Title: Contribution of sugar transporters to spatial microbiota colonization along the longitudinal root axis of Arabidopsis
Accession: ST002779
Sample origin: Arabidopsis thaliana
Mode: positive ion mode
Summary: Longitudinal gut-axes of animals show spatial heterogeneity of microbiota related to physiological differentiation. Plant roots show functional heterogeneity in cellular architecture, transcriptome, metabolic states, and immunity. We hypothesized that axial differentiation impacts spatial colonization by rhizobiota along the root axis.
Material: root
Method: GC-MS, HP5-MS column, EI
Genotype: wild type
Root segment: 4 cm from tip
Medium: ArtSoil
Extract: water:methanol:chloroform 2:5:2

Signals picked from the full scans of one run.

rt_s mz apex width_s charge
1358 207.154 3.4e3 3 -
1358 204.094 7.2e3 4 -
1358 243.116 6.2e3 3 -
1358 131.033 5.8e3 43 -
1358 219.087 3.8e3 4 1
1358 117.035 3.7e3 2 -
1358 331.143 3.0e3 3 -
1358 130.063 1.5e4 2 -
1358 157.064 4.2e3 2 -
1358 319.148 4.2e3 3 1
1358 103.053 4.0e3 3 -
1358 118.996 3.6e3 48 -
1358 189.071 3.5e3 3 -
1358 128.048 3.3e3 2 -
1358 205.099 3.0e3 3 -
1358 155.057 1.6e4 2 -
1358 156.064 1.2e4 2 -
1358 101.037 3.0e3 3 -
1361 329.024 3.5e3 8 -
1361 218.092 3.4e3 2 -
1363 191.085 3.1e3 14 -
1363 117.034 3.3e3 2 -
1363 218.094 3.0e3 2 -
1364 299.063 3.5e3 51 -
1365 403.033 3.5e3 60 -
1365 415.028 5.4e3 32 1
1365 343.023 5.1e3 22 -
1365 295.096 4.7e3 2 -
1365 355.062 2.5e4 3 1
1365 429.079 2.3e4 3 1
1365 221.079 1.7e4 2 1
1365 267.001 8.0e3 88 -
1365 503.096 8.0e3 3 1
1365 218.091 3.0e3 2 -
1365 176.983 4.3e3 73 -
1366 225.038 3.6e3 22 -
1366 218.096 3.1e3 1 -
1367 129.066 3.8e3 3 -
1367 328.027 3.6e3 2 -
1367 69.068 3.3e3 3 -
1369 225.037 3.6e3 15 -
1370 329.025 3.6e3 7 -
1372 470.382 3.8e3 2 1
1373 156.003 4.1e3 83 -
1374 343.025 4.3e3 7 -
1375 329.021 3.0e3 3 -
1375 297.126 1.4e4 2 1
1375 328.020 3.9e3 8 -
1376 255.009 3.9e3 2 -
1376 269.036 3.3e3 10 -
1377 328.022 3.8e3 14 -
1379 482.382 1.2e4 2 1
1380 192.990 5.3e3 31 -
1380 343.024 4.9e3 10 -
1380 217.081 9.3e3 3 -
1381 192.993 4.9e3 1 -
1381 343.027 4.4e3 3 -
1381 191.084 3.2e3 11 -
1384 297.126 4.5e3 2 1
1384 209.025 1.1e4 233 -
1384 356.064 3.1e3 3 -
1385 207.155 3.5e3 11 -
1389 331.055 7.2e3 216 -
1389 343.020 4.8e3 3 -
1389 343.025 4.8e3 1 -
1390 163.144 1.1e4 2 1
1390 120.089 1.0e4 2 -
1390 97.099 7.3e3 2 1
1390 155.084 7.3e3 2 -
1390 189.159 5.7e3 2 1
1390 201.157 5.3e3 2 -
1390 111.114 5.0e3 2 -
1390 122.103 4.3e3 2 -
1390 233.220 4.2e3 2 -
1390 144.089 4.2e3 2 -
1390 174.134 3.7e3 2 -
1390 187.143 3.5e3 2 -
1390 92.058 3.4e3 2 -
1390 136.118 3.2e3 2 -
1390 95.083 2.5e4 2 1
1390 145.098 2.3e4 2 -
1390 105.067 2.3e4 2 -
1390 121.098 2.3e4 2 -
1390 119.082 2.2e4 2 -
1390 107.083 2.1e4 2 -
1390 81.068 2.1e4 2 1
1390 147.108 2.0e4 2 -
1390 91.052 2.0e4 2 -
1390 255.204 1.9e4 2 1
1390 342.319 1.7e4 2 -
1390 159.112 1.7e4 2 -
1390 133.098 1.6e4 2 -
1390 93.067 1.6e4 2 -
1390 131.081 1.5e4 2 -
1390 161.128 1.5e4 2 -
1390 109.098 1.4e4 2 1
1390 261.250 1.3e4 2 1
1390 143.083 1.2e4 2 -
1390 135.113 1.2e4 2 -
1390 457.374 1.2e4 2 1
